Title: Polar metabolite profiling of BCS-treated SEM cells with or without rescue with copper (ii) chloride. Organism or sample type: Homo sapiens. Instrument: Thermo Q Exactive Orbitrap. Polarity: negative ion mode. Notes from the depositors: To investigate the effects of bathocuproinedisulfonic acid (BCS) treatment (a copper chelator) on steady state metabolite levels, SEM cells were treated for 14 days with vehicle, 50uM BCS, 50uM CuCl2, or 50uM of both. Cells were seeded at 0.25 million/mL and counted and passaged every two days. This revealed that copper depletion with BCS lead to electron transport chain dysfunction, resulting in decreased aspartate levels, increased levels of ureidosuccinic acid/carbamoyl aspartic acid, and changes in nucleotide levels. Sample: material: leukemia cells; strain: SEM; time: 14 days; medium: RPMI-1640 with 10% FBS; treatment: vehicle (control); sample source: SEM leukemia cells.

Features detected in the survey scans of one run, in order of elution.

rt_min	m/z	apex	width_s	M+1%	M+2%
0.05	245.971	6.7e5	25	-	-
0.08	135.945	7.4e5	4	-	-
0.08	114.934	2.9e5	38	-	-
0.12	134.895	3.7e5	22	-	-
0.15	216.854	8.1e5	29	-	-
0.17	316.891	2.8e5	33	-	-
0.19	118.927	1.8e5	33	-	-
0.22	143.108	1.1e6	10	-	-
0.22	257.981	1.0e5	45	-	-
0.24	272.883	1.3e6	53	-	-
0.24	274.880	1.1e5	53	-	-
0.26	121.029	1.0e6	8	-	-
0.26	117.929	6.7e5	39	-	-
0.26	273.883	2.7e5	53	-	-
0.26	196.903	2.6e5	47	-	-
0.26	93.019	1.0e5	15	-	-
0.33	195.906	8.5e5	51	-	-
0.33	192.912	3.2e5	49	-	-
0.33	136.892	1.2e5	28	-	-
0.35	136.948	1.2e5	80	-	-
0.47	166.054	1.5e6	12	-	-
0.47	134.895	2.4e5	17	-	-
0.49	121.029	9.5e5	4	-	-
0.52	139.938	2.3e5	74	-	-
0.54	137.941	1.4e6	90	-	-
0.56	121.029	9.7e5	11	-	-
0.70	184.938	1.8e5	90	-	-
0.75	143.108	1.0e6	8	-	-
0.77	112.986	4.0e5	18	-	-
0.86	128.035	4.4e5	21	-	-
0.91	143.108	1.1e6	18	-	-
0.93	121.029	9.7e5	8	-	-
0.98	166.054	1.6e6	30	-	-
1.23	143.108	1.0e6	8	-	-
1.23	121.029	9.7e5	11	-	-
1.31	121.029	9.6e5	9	-	-
1.46	166.054	1.6e6	9	-	-
1.56	166.054	1.6e6	11	-	-
1.59	121.029	1.0e6	14	-	-
1.69	865.510	4.8e5	8	52	29
1.71	647.250	1.8e5	6	31	-
1.71	619.219	1.4e5	5	-	-
1.72	534.302	3.9e5	8	31	-
1.72	819.523	2.7e5	8	-	-
1.72	456.274	1.9e5	5	-	-
1.72	773.539	1.8e5	6	-	-
1.72	821.536	1.3e5	6	-	-
1.74	484.305	1.5e6	7	30	4
1.74	465.305	2.2e5	6	41	-
1.74	595.387	1.0e5	6	-	-
1.74	883.541	1.5e6	7	53	-
1.74	747.521	1.0e6	10	-	-
1.74	909.554	5.4e5	6	-	-
1.74	857.525	3.4e5	4	-	-
1.74	594.381	1.3e5	6	-	-
1.74	462.257	1.2e5	3	-	-
1.76	339.200	1.7e6	7	33	-
1.76	626.274	7.3e5	6	34	-
1.76	434.309	5.0e5	5	-	-
1.76	473.283	3.8e5	7	-	-
1.76	416.762	1.4e5	3	-	-
1.77	836.551	1.9e6	9	52	28
1.77	863.572	1.8e6	9	-	-
1.77	861.557	1.0e6	7	55	-
1.77	786.535	1.0e6	9	35	-
1.77	760.520	9.7e5	6	38	-
1.77	812.550	8.3e5	7	-	-
1.77	911.571	8.2e5	7	-	-
1.77	810.535	4.5e5	6	-	-
1.77	98.398	3.8e5	7	-	-
1.77	913.584	3.8e5	7	-	-
1.77	187.098	2.9e5	6	-	-
1.77	282.281	2.7e5	6	-	-
1.77	859.541	2.6e5	6	-	-
1.77	221.155	2.2e5	3	-	-
1.77	668.283	1.5e5	4	-	-
1.77	300.939	1.3e5	3	-	-
1.79	312.291	1.7e6	7	-	-
1.79	284.259	1.7e6	9	-	-
1.79	735.176	1.2e6	6	-	-
1.79	764.530	1.1e6	7	47	-
1.79	265.148	9.7e5	6	-	-
1.79	393.769	6.1e5	9	-	-
1.79	775.555	5.7e5	9	-	-
1.79	522.922	5.3e5	4	-	-
1.79	328.286	4.9e5	10	-	-
1.79	268.983	3.1e5	4	-	-
1.81	423.044	1.9e6	12	-	-
1.81	536.504	3.3e5	4	-	-
1.81	790.548	1.2e6	12	-	-
1.81	748.533	1.0e6	13	-	-
1.81	269.248	9.4e5	8	-	-
1.81	742.542	9.0e5	13	-	-
1.81	290.990	8.8e5	11	-	-
1.81	334.001	7.3e5	10	-	-
1.81	289.024	5.0e5	9	-	-
1.81	241.217	4.9e5	3	-	-
1.83	426.994	1.5e6	7	-	-
1.83	363.978	6.3e5	9	-	-
1.83	316.011	3.7e5	9	-	-
1.84	281.249	1.4e6	10	-	-
1.84	447.135	1.2e6	10	-	-
1.84	365.991	1.2e6	10	-	-
1.84	168.966	1.1e6	12	-	-
1.84	210.041	9.7e5	13	-	-
1.84	382.999	9.5e5	11	-	-
1.84	486.941	7.0e5	6	-	-
1.84	485.992	6.6e5	10	-	-
1.84	722.517	6.4e5	13	-	-
1.84	108.003	6.0e5	7	-	-
1.86	409.985	9.0e5	11	-	-
1.86	337.012	7.7e5	8	-	-
1.86	239.129	5.7e5	9	-	-
1.86	297.243	2.5e5	13	-	-
1.86	212.002	1.4e6	12	-	-
1.86	847.597	1.3e6	17	-	-
1.86	151.981	1.3e6	10	-	-
1.86	123.999	1.2e6	13	-	-
1.86	105.751	1.1e6	12	-	-
1.86	366.982	1.0e6	8	-	-
1.86	227.202	1.0e6	11	-	-
1.86	423.221	1.0e6	9	-	-
1.86	179.017	9.9e5	10	-	-
1.86	94.753	9.6e5	12	-	-
1.86	815.032	9.1e5	7	-	-
1.86	878.978	9.0e5	7	-	-
1.86	832.988	8.6e5	9	-	-
1.86	410.978	8.1e5	10	-	-
1.86	289.980	7.4e5	7	-	-
1.86	94.226	7.0e5	9	-	-
1.86	257.990	6.7e5	10	-	-
1.86	866.562	6.6e5	7	-	-
1.86	154.996	6.3e5	7	-	-
1.86	94.113	5.3e5	9	-	-
1.86	230.995	5.0e5	8	-	-
1.86	227.997	4.9e5	10	-	-
1.86	321.001	4.5e5	6	-	-
1.86	182.028	4.3e5	12	-	-
1.86	277.976	4.1e5	9	-	-
1.86	288.016	3.6e5	7	-	-
1.86	225.010	3.5e5	12	-	-
1.88	423.238	6.2e5	5	-	-
1.88	305.976	3.3e5	6	-	-
1.89	422.766	1.5e6	6	-	-
1.89	122.991	1.3e6	9	-	-
1.89	378.811	1.2e6	6	-	-
1.89	750.550	1.0e6	16	-	-
1.89	744.558	9.9e5	34	-	-
1.89	849.613	9.8e5	31	-	-
1.89	305.019	9.5e5	10	-	-
1.89	299.202	8.9e5	9	-	-
1.89	420.034	8.8e5	9	-	-
1.89	351.005	8.0e5	10	-	-
1.89	819.563	6.8e5	13	-	-
1.89	352.981	6.6e5	14	-	-
1.89	239.060	6.0e5	10	-	-
1.89	338.107	5.6e5	9	-	-
1.89	223.028	5.3e5	16	-	-
1.89	506.978	5.0e5	13	-	-
1.89	278.983	4.6e5	3	-	-
1.89	225.927	4.5e5	8	-	-
1.89	229.986	3.7e5	5	-	-
1.91	393.022	2.0e6	9	-	-
1.91	244.018	3.1e5	7	-	-
1.91	792.545	1.9e6	15	52	-
1.91	199.170	1.7e6	10	-	-
1.91	349.978	1.1e6	11	-	-
1.91	423.035	9.4e5	6	-	-
1.91	318.998	9.2e5	10	-	-
1.91	269.139	8.6e5	7	18	-
1.91	868.576	6.8e5	16	-	-
1.91	842.563	3.9e5	13	-	-
1.91	351.218	3.5e5	15	-	-
1.91	265.147	3.2e5	3	-	-
1.91	264.160	2.8e5	3	-	-
1.91	505.970	2.5e5	9	-	-
1.91	699.501	2.1e5	6	-	-
1.93	339.254	8.5e5	7	-	-
1.94	456.973	1.8e6	10	30	43
1.94	848.609	1.8e6	32	-	-
1.94	818.560	1.1e6	17	-	-
1.94	639.902	8.0e5	12	-	-
1.94	551.958	7.9e5	9	-	-
1.94	503.972	6.7e5	12	-	-
1.94	870.593	6.1e5	18	-	-
1.94	354.102	5.5e5	7	-	-
1.94	95.980	3.8e5	95	-	-
1.94	363.182	3.6e5	3	-	-
1.94	311.223	3.6e5	8	-	-
1.94	236.484	3.2e5	7	-	-
1.94	894.591	3.1e5	9	-	-
1.94	277.181	3.0e5	4	-	-
1.94	334.973	2.9e5	5	-	-
1.94	552.272	2.9e5	7	-	-
1.94	235.171	2.5e5	8	-	-
1.94	402.021	2.2e5	6	-	-
1.94	252.481	1.9e5	9	-	-
1.94	337.202	1.8e5	15	-	-
1.94	554.290	1.7e5	6	-	-
1.94	395.020	1.5e5	13	-	-
